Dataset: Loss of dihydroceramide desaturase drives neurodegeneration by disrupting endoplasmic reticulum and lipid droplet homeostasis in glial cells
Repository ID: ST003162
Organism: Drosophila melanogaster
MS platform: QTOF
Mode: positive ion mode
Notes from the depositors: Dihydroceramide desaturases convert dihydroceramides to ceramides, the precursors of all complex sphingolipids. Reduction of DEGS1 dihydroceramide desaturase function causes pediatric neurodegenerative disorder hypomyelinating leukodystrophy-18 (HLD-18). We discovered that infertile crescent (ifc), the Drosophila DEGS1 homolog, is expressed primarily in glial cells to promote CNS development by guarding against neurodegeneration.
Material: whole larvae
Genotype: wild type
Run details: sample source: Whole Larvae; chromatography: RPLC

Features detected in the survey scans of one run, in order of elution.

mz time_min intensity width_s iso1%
149.023 11.65 4.3e3 6 -
395.331 11.66 2.1e3 6 -
666.517 11.67 2.5e3 11 -
111.091 11.67 2.4e3 6 -
655.997 11.67 1.6e3 11 86
1311.989 11.68 6.3e3 11 40
666.016 11.70 9.0e3 12 -
225.209 11.71 3.5e3 103 -
636.461 11.72 2.9e3 7 65
606.413 11.74 2.3e3 7 -
860.667 11.75 5.4e3 7 53
266.244 11.76 1.8e3 99 -
393.298 11.85 2.7e3 7 -
371.316 11.86 3.2e3 7 -
816.640 11.86 5.2e3 6 53
567.380 11.86 2.8e3 5 36
901.519 11.88 1.6e3 6 -
355.242 11.91 1.7e3 73 -
453.229 11.95 1.7e3 64 -
1369.027 11.96 4.7e3 13 84
90.119 11.98 1.8e3 10 -
695.037 12.00 9.3e3 12 -
695.538 12.00 2.7e3 12 -
606.412 12.01 2.7e3 8 -
955.591 12.01 2.1e3 6 52
123.091 12.01 1.8e3 46 -
772.614 12.01 5.8e3 6 39
950.635 12.01 3.1e3 5 53
971.564 12.01 3.0e3 6 67
458.420 12.04 2.6e3 6 46
493.424 12.04 2.4e3 7 39
696.457 12.04 1.6e3 8 52
142.118 12.09 1.5e3 14 -
1094.646 12.10 6.2e3 17 -
1094.396 12.11 2.7e3 12 -
876.119 12.11 2.6e3 6 -
876.321 12.12 2.1e3 9 -
1095.398 12.14 4.9e3 14 -
875.919 12.14 1.9e3 8 -
1459.524 12.14 1.6e3 9 41
1094.897 12.15 8.5e3 13 19
1095.148 12.16 6.8e3 14 13
1095.649 12.16 3.2e3 15 -
700.491 12.16 2.1e3 9 49
876.521 12.16 1.5e3 10 -
728.588 12.17 4.2e3 6 48
662.476 12.18 3.0e3 12 42
568.191 12.19 2.0e3 6 52
538.144 12.23 2.1e3 6 -
724.057 12.25 8.1e3 12 -
632.429 12.25 1.9e3 6 -
780.480 12.26 1.9e3 7 54
724.559 12.27 2.5e3 12 -
696.457 12.28 2.7e3 7 36
1427.067 12.29 2.6e3 12 86
684.562 12.30 3.7e3 6 48
873.488 12.30 1.8e3 7 61
519.441 12.31 1.6e3 7 -
540.428 12.35 3.9e3 7 49
665.348 12.38 1.1e4 6 40
694.399 12.38 7.9e3 6 43
138.091 12.38 2.2e3 19 -
551.425 12.41 5.6e3 9 43
662.476 12.47 5.9e3 9 41
640.536 12.47 2.8e3 7 45
160.181 12.50 3.0e3 37 -
700.491 12.51 5.0e3 7 47
632.428 12.52 4.3e3 6 43
1485.110 12.52 1.5e3 10 88
822.512 12.55 1.9e3 7 56
545.456 12.55 2.4e3 6 38
507.061 12.55 2.2e3 10 77
805.485 12.55 1.4e3 7 47
227.206 12.57 1.4e3 16 -
726.508 12.60 3.3e3 7 45
136.112 12.60 2.1e3 206 -
672.458 12.63 5.5e3 7 41
596.510 12.65 2.2e3 7 36
288.918 12.65 1.8e3 21 -
899.504 12.70 1.9e3 6 -
317.241 12.72 3.4e3 201 -
632.428 12.76 3.9e3 7 40
783.924 12.76 1.5e3 8 98
526.412 12.79 3.1e3 12 88
848.528 12.82 8.4e3 6 50
853.483 12.82 5.7e3 7 48
875.464 12.82 2.2e3 6 40
571.472 12.83 7.3e3 6 41
831.501 12.83 5.4e3 6 52
360.324 12.84 4.3e3 8 28
552.483 12.84 1.8e3 7 37
726.507 12.85 6.9e3 7 43
59.060 12.85 1.6e3 13 -
360.362 12.85 1.4e3 121 -
321.316 12.87 2.2e3 7 -
456.347 12.87 1.5e3 33 -
605.466 12.89 2.8e3 6 46
874.436 12.92 1.6e3 9 -
766.461 12.92 1.5e3 8 -
104.135 12.93 9.1e3 501 -
